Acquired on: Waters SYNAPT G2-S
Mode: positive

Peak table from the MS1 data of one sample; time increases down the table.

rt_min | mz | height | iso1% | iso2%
6.12 | 510.2689 | 3.7e3 | - | -
6.12 | 512.7702 | 2.8e3 | - | -
6.12 | 140.0684 | 2.5e3 | - | -
6.12 | 523.7614 | 1.9e3 | 85 | -
6.12 | 652.3222 | 1.7e3 | - | -
6.18 | 727.3727 | 9.7e3 | - | -
6.18 | 493.7628 | 8.8e3 | - | -
6.18 | 433.2455 | 7.7e3 | - | -
6.18 | 263.1384 | 5.2e3 | - | -
6.18 | 255.0644 | 4.9e3 | - | -
6.18 | 605.2843 | 2.4e3 | - | -
6.18 | 530.2625 | 1.7e3 | - | -
6.18 | 285.1208 | 1.6e3 | - | -
6.18 | 637.2961 | 1.1e3 | - | -
6.26 | 461.0813 | 5.0e3 | - | -
6.26 | 586.2844 | 4.5e3 | - | -
6.26 | 683.3185 | 2.9e3 | - | -
6.26 | 493.0174 | 2.3e3 | - | -
6.26 | 810.1428 | 1.8e3 | - | -
6.32 | 440.1025 | 6.4e3 | - | -
6.32 | 591.7746 | 5.5e3 | 36 | -
6.32 | 590.2939 | 4.9e3 | - | -
6.32 | 601.3008 | 3.8e3 | - | -
6.32 | 525.2695 | 3.1e3 | - | -
6.32 | 588.2855 | 2.5e3 | - | -
6.32 | 583.3031 | 2.5e3 | - | -
6.32 | 645.3077 | 1.9e3 | - | -
6.32 | 709.3491 | 1.9e3 | - | -
6.32 | 555.2658 | 1.3e3 | - | -
6.40 | 349.0719 | 3.0e3 | - | -
6.40 | 301.0740 | 2.1e3 | - | -
6.40 | 308.0855 | 1.9e3 | - | -
6.40 | 714.3359 | 1.9e3 | - | -
6.40 | 575.2669 | 1.8e3 | - | -
6.40 | 576.3056 | 1.5e3 | - | -
6.47 | 303.1075 | 5.2e3 | - | -
6.47 | 839.0609 | 3.1e3 | - | -
6.47 | 658.3232 | 2.9e3 | - | -
6.47 | 147.0766 | 2.8e3 | - | -
6.47 | 673.3287 | 2.4e3 | - | -
6.47 | 630.3009 | 2.3e3 | - | -
6.47 | 553.2886 | 2.1e3 | - | -
6.47 | 552.2743 | 1.6e3 | - | -
6.47 | 615.3043 | 1.6e3 | - | -
6.47 | 608.3158 | 1.4e3 | - | -
6.53 | 215.1248 | 6.4e3 | - | -
6.53 | 581.2817 | 6.2e3 | 75 | -
6.53 | 226.1048 | 2.4e3 | - | -
6.53 | 423.2185 | 2.1e3 | - | -
6.53 | 539.2541 | 1.9e3 | - | -
6.53 | 749.3655 | 1.9e3 | - | -
6.53 | 167.9169 | 1.9e3 | - | -
6.53 | 570.2934 | 1.8e3 | - | -
6.53 | 731.3271 | 1.7e3 | - | -
6.53 | 608.2953 | 1.6e3 | - | -
6.61 | 781.7121 | 3.7e3 | 122 | -
6.61 | 789.0429 | 2.3e3 | - | -
6.61 | 667.3282 | 2.3e3 | - | -
6.61 | 774.3848 | 2.2e3 | 145 | -
6.61 | 571.2771 | 2.1e3 | - | -
6.61 | 646.2946 | 2.0e3 | - | -
6.61 | 624.3105 | 1.9e3 | - | -
6.61 | 248.0867 | 1.8e3 | - | -
6.61 | 644.3146 | 1.7e3 | - | -
6.61 | 736.3458 | 1.6e3 | - | -
6.61 | 713.3286 | 1.6e3 | - | -
6.61 | 668.3232 | 1.4e3 | - | -
6.67 | 685.3415 | 7.7e3 | - | -
6.67 | 522.2880 | 6.0e3 | - | -
6.67 | 655.3152 | 3.3e3 | - | -
6.67 | 603.2703 | 3.0e3 | - | -
6.67 | 632.3015 | 3.0e3 | - | -
6.67 | 637.3059 | 2.3e3 | - | -
6.67 | 522.2730 | 2.2e3 | - | -
6.67 | 715.3181 | 1.8e3 | - | -
6.67 | 646.3135 | 1.5e3 | - | -
6.67 | 690.3182 | 1.4e3 | - | -
6.76 | 527.7587 | 1.0e4 | 36 | -
6.76 | 505.7725 | 8.7e3 | 59 | -
6.76 | 504.2742 | 3.7e3 | - | -
6.76 | 516.7647 | 3.5e3 | - | -
6.76 | 692.3160 | 2.0e3 | - | -
6.76 | 636.3129 | 1.6e3 | - | -
6.76 | 669.3164 | 1.5e3 | - | -
6.82 | 461.2522 | 1.0e4 | - | -
6.82 | 788.8852 | 4.0e3 | - | -
6.82 | 586.7882 | 3.1e3 | - | -
6.82 | 653.2817 | 2.8e3 | - | -
6.82 | 515.2600 | 2.1e3 | - | -
6.82 | 701.3445 | 2.0e3 | - | -
6.82 | 191.9398 | 1.9e3 | - | -
6.82 | 505.2693 | 1.8e3 | - | -
6.82 | 813.3883 | 1.7e3 | - | -
6.82 | 765.3533 | 1.5e3 | - | -
6.90 | 573.0321 | 6.9e3 | - | -
6.90 | 572.7800 | 6.1e3 | 100 | -
6.90 | 828.7391 | 4.3e3 | - | -
6.90 | 620.3089 | 2.4e3 | - | -
6.90 | 636.3013 | 2.2e3 | - | -
6.90 | 779.3924 | 2.0e3 | - | -
